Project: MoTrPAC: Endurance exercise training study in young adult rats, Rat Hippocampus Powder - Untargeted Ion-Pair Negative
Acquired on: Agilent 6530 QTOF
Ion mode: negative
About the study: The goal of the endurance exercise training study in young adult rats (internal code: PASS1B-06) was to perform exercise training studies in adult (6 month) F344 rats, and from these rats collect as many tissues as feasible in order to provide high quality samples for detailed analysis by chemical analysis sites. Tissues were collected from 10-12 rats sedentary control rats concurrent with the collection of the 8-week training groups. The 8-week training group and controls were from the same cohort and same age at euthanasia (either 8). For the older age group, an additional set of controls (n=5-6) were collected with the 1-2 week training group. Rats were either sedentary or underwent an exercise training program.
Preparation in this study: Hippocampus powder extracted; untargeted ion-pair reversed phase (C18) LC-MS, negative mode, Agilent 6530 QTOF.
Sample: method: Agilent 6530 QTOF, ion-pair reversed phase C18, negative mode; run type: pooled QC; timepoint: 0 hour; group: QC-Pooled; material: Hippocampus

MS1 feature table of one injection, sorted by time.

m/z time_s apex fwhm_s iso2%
1095.044 571 4.1e3 15 -
543.085 571 1.4e3 11 -
580.058 571 1.3e3 11 -
781.097 572 3.9e3 5 -
584.068 572 3.6e3 9 -
807.087 572 3.2e3 5 -
410.047 572 2.4e3 5 -
415.035 572 1.7e3 9 -
585.088 572 1.6e3 5 -
790.110 572 1.5e3 6 -
999.127 572 1.5e3 7 -
387.043 572 1.4e3 12 -
1177.157 572 1.4e3 7 -
505.062 572 1.3e3 7 -
1195.153 572 1.1e3 6 -
688.059 572 1.0e3 7 -
1045.103 572 9.5e2 13 -
740.118 572 9.1e2 8 -
984.142 573 2.6e3 6 29
1000.118 573 2.0e3 5 -
1004.121 573 1.8e3 8 -
612.066 573 1.6e3 6 -
1028.106 573 1.6e3 4 -
1023.123 573 1.4e3 10 -
481.051 573 1.3e3 7 -
759.114 573 1.3e3 8 -
710.041 573 1.1e3 5 -
890.133 573 9.6e2 16 -
903.098 573 9.2e2 6 -
977.142 574 1.9e3 5 -
693.106 574 1.8e3 7 -
708.105 574 1.3e3 8 -
509.102 575 1.8e3 10 -
629.100 575 1.7e3 9 -
600.087 575 1.3e3 13 -
130.052 575 1.2e3 14 -
88.041 575 9.7e2 12 -
615.086 575 9.4e2 14 -
709.032 575 9.2e2 12 -
618.086 576 3.3e3 8 -
456.048 576 2.6e3 7 -
467.093 576 1.5e3 7 -
388.064 576 1.2e3 9 -
468.094 576 1.1e3 7 -
673.054 576 9.3e2 4 -
755.095 577 2.0e3 4 -
510.106 577 1.3e3 6 -
683.078 577 1.1e3 10 -
1169.141 577 9.5e2 8 -
682.128 578 3.9e3 9 -
566.122 578 3.9e3 8 -
764.133 578 1.3e3 9 -
404.044 578 1.1e3 5 -
663.124 578 1.1e3 6 -
906.119 578 1.1e3 6 -
791.087 578 9.6e2 8 -
426.026 578 9.1e2 7 -
382.100 579 3.9e3 6 -
810.051 579 3.8e3 5 27
834.087 579 3.4e3 5 -
437.020 579 3.1e3 5 -
498.104 579 2.8e3 9 -
580.046 579 2.5e3 8 -
459.000 579 2.4e3 5 -
1117.135 579 2.2e3 5 -
1139.118 579 1.9e3 5 -
856.072 579 1.7e3 6 -
792.126 579 1.3e3 16 -
643.048 579 1.3e3 7 -
832.031 579 1.2e3 4 -
796.125 579 1.0e3 6 -
228.997 580 2.5e3 6 -
689.005 580 2.3e3 6 -
590.092 580 2.2e3 7 -
275.016 580 2.2e3 6 -
1040.049 580 2.1e3 7 -
710.985 580 1.7e3 6 -
755.023 580 1.2e3 5 -
554.077 580 1.1e3 6 -
480.981 580 1.1e3 5 -
917.058 580 1.0e3 7 -
902.024 581 2.9e3 5 -
483.040 581 2.2e3 5 -
924.007 581 1.9e3 5 -
1159.017 581 1.6e3 4 -
801.073 581 1.1e3 6 -
1054.167 581 1.0e3 7 -
1045.051 581 1.0e3 6 -
945.985 581 9.8e2 5 -
694.002 582 3.4e3 6 -
687.051 582 3.3e3 8 -
718.042 582 3.0e3 4 -
968.043 582 2.1e3 5 -
604.101 582 1.9e3 7 -
61.990 582 1.7e3 10 -
138.972 582 1.7e3 8 -
768.095 582 1.5e3 6 -
605.109 582 1.4e3 6 -
157.012 582 1.3e3 5 -
527.004 582 1.2e3 6 -
654.981 582 1.1e3 4 -
1183.046 582 1.0e3 4 -
1108.094 583 3.8e3 6 22
868.000 583 3.1e3 6 -
929.005 583 2.6e3 6 -
1130.073 583 2.5e3 5 23
633.001 583 2.2e3 4 -
678.096 583 2.2e3 6 -
504.078 583 2.2e3 4 -
1137.028 583 1.8e3 4 -
463.999 583 1.3e3 5 -
962.067 583 1.3e3 4 -
1005.064 583 9.4e2 10 -
280.012 583 9.1e2 4 -
402.995 584 3.5e3 7 -
694.129 584 2.2e3 8 -
574.060 584 1.3e3 12 -
1083.047 584 1.1e3 5 -
1107.138 584 9.1e2 13 -
124.008 585 3.5e3 6 -
404.014 585 2.6e3 4 -
152.003 585 2.5e3 4 -
1004.992 585 9.3e2 7 -
1185.093 586 2.8e3 6 -
88.989 586 2.4e3 9 -
561.967 586 1.3e3 6 -
539.984 587 3.3e3 6 -
939.068 587 2.4e3 8 -
758.968 587 1.8e3 5 -
763.034 587 1.4e3 5 -
500.963 587 1.4e3 4 -
1146.069 587 1.1e3 5 -
1059.013 587 1.0e3 5 -
985.001 587 9.2e2 17 -
1057.951 588 2.8e3 5 -
659.936 588 1.3e3 5 -
620.020 589 3.9e3 8 -
96.961 589 3.8e3 11 -
862.019 589 2.6e3 7 -
638.023 589 1.8e3 6 -
1017.962 589 1.8e3 10 -
764.054 589 1.6e3 7 -
670.048 589 1.1e3 7 -
660.002 589 9.8e2 6 -
1180.032 590 3.8e3 4 -
762.087 590 2.4e3 6 -
784.068 590 1.6e3 6 -
696.144 591 3.8e3 13 -
1104.047 591 2.0e3 5 -
1124.060 591 1.8e3 4 -
1182.037 591 1.4e3 6 -
918.883 591 1.3e3 4 -
458.939 591 1.2e3 5 -
59.015 591 1.1e3 17 -
535.987 591 9.1e2 7 -
782.016 592 3.2e3 6 -
1138.931 592 2.3e3 4 -
820.918 592 1.7e3 4 -
804.960 592 1.5e3 5 -
880.047 592 1.2e3 10 99
885.968 593 4.0e3 6 -
436.958 593 2.9e3 5 -
863.986 593 2.9e3 7 -
1169.095 593 2.3e3 6 -
807.151 593 1.7e3 7 -
973.000 593 1.5e3 7 -
1123.017 593 9.0e2 6 -
1046.983 594 4.2e3 7 -
720.011 594 3.6e3 7 -
1091.146 594 2.9e3 7 -
807.044 594 2.5e3 8 -
1062.944 594 2.4e3 7 -
706.987 594 2.3e3 6 -
1024.999 594 1.9e3 5 -
951.020 594 1.7e3 5 -
648.975 594 1.4e3 6 -
1147.042 594 1.3e3 9 43
545.971 594 1.3e3 7 -
1068.964 594 9.7e2 5 -
1134.018 595 3.8e3 8 90
537.999 595 3.0e3 8 -
912.075 595 2.3e3 9 -
736.008 595 1.7e3 7 -
739.005 595 1.3e3 6 -
1076.002 595 1.1e3 5 -
1143.989 595 1.1e3 10 -
639.027 595 9.9e2 7 -
1171.960 595 9.1e2 7 -
869.060 596 2.5e3 10 -
905.964 596 2.1e3 7 -
826.039 596 2.0e3 6 -
1070.975 596 1.8e3 6 -
771.035 596 1.8e3 5 -
722.949 596 1.2e3 9 -
787.054 596 1.1e3 5 -
1048.991 596 1.1e3 5 -
999.231 596 1.0e3 8 -
686.045 596 9.9e2 11 -
511.000 597 4.3e3 14 -
681.072 597 4.0e3 7 -
